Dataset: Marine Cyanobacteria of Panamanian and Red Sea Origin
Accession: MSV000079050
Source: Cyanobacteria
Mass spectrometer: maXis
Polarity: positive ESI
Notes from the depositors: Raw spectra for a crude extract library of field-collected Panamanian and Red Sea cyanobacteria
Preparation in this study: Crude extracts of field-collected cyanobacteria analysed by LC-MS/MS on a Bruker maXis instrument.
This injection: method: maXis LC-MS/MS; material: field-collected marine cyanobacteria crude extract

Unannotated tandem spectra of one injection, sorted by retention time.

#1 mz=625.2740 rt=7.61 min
625.266 <100>; 608.260 <12>; 607.254 <22>; 589.244 <6>; 575.229 <10>; 567.253 <6>; 566.251 <12>; 549.243 <8>; 548.237 <20>; 547.235 <31>; 529.222 <6>; 519.237 <11>; 503.249 <5>; 503.208 <5>; 502.232 <7>; 502.199 <8>; 501.229 <7>; 475.210 <8>

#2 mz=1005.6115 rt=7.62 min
1005.600 <100>; 1004.055 <1>; 992.851 <2>; 920.522 <1>; 516.315 <2>; 515.322 <2>; 511.302 <2>; 506.362 <2>; 458.207 <2>; 392.303 <2>; 313.282 <1>

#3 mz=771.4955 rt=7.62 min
771.489 <100>; 769.459 <24>; 768.449 <11>; 767.540 <6>; 740.454 <10>; 606.587 <8>; 595.388 <9>; 594.403 <10>; 592.853 <9>; 443.313 <8>; 429.732 <8>; 383.312 <6>; 380.241 <7>; 368.139 <7>; 355.146 <9>; 313.273 <5>; 304.086 <9>; 227.111 <8>

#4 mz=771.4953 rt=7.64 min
771.485 <100>; 769.471 <10>; 768.447 <8>; 749.380 <6>; 637.954 <7>; 607.440 <6>; 594.396 <12>; 545.404 <6>; 511.279 <5>; 422.163 <6>; 418.199 <4>; 408.326 <4>; 380.259 <6>; 302.161 <6>; 254.115 <6>; 241.005 <7>; 199.121 <6>; 185.053 <4>

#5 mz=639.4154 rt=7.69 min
639.406 <100>; 619.425 <2>; 579.312 <2>; 578.319 <2>; 555.256 <3>; 554.301 <3>; 553.297 <4>; 355.155 <2>; 350.163 <3>; 317.683 <2>; 278.219 <2>; 243.117 <2>; 217.023 <2>; 214.119 <2>; 199.094 <2>; 169.095 <2>; 161.099 <3>; 156.076 <3>

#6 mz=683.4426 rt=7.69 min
683.435 <100>; 680.485 <4>; 679.470 <3>; 679.370 <3>; 616.793 <3>; 520.797 <3>; 504.269 <3>; 491.736 <3>; 429.249 <3>; 405.355 <3>; 402.238 <3>; 386.183 <3>; 341.270 <4>; 335.254 <2>; 328.211 <3>; 257.143 <3>; 165.126 <4>; 155.071 <2>

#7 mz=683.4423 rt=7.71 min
683.433 <100>; 681.412 <2>; 681.282 <3>; 679.471 <3>; 597.325 <2>; 568.347 <2>; 567.250 <2>; 550.254 <2>; 483.291 <2>; 419.235 <2>; 416.288 <3>; 392.202 <2>; 297.072 <3>; 257.203 <2>; 183.111 <2>; 139.084 <2>; 132.070 <2>

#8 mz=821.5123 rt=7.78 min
819.488 <96>; 818.489 <37>; 818.466 <35>; 817.453 <20>; 570.309 <29>; 569.289 <88>; 494.282 <65>; 493.274 <100>; 471.295 <20>; 432.084 <21>; 408.259 <20>; 351.216 <49>; 309.242 <33>; 299.159 <20>; 273.180 <22>; 267.217 <21>; 227.137 <21>; 204.090 <26>

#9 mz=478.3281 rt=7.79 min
478.321 <100>; 476.331 <5>; 476.293 <11>; 434.261 <14>; 395.318 <6>; 349.153 <9>; 339.164 <9>; 306.194 <9>; 299.686 <9>; 293.177 <8>; 254.981 <9>

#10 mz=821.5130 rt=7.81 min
821.501 <100>; 820.013 <4>; 819.484 <17>; 818.998 <5>; 818.479 <4>; 817.459 <3>; 694.353 <3>; 652.299 <3>; 569.286 <6>; 509.263 <4>; 493.279 <8>; 423.300 <4>; 385.194 <4>; 352.216 <2>; 351.212 <6>; 311.259 <5>; 191.062 <3>; 164.015 <3>

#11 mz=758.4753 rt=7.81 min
742.470 <8>; 741.461 <24>; 740.462 <53>; 596.406 <11>; 595.403 <36>; 594.399 <100>; 576.390 <16>; 363.318 <8>; 362.310 <14>; 316.197 <7>; 302.160 <37>; 293.249 <16>; 288.192 <11>; 275.236 <11>; 247.243 <9>; 165.162 <8>; 121.103 <8>; 109.103 <9>

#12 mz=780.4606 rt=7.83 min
780.450 <100>; 762.432 <6>; 708.437 <6>; 636.399 <5>; 635.393 <10>; 634.390 <35>; 616.380 <6>; 601.444 <9>; 583.433 <6>; 544.366 <9>; 380.170 <15>; 367.248 <7>; 324.142 <6>; 310.240 <5>; 309.243 <14>; 308.151 <7>; 293.214 <5>; 275.200 <7>
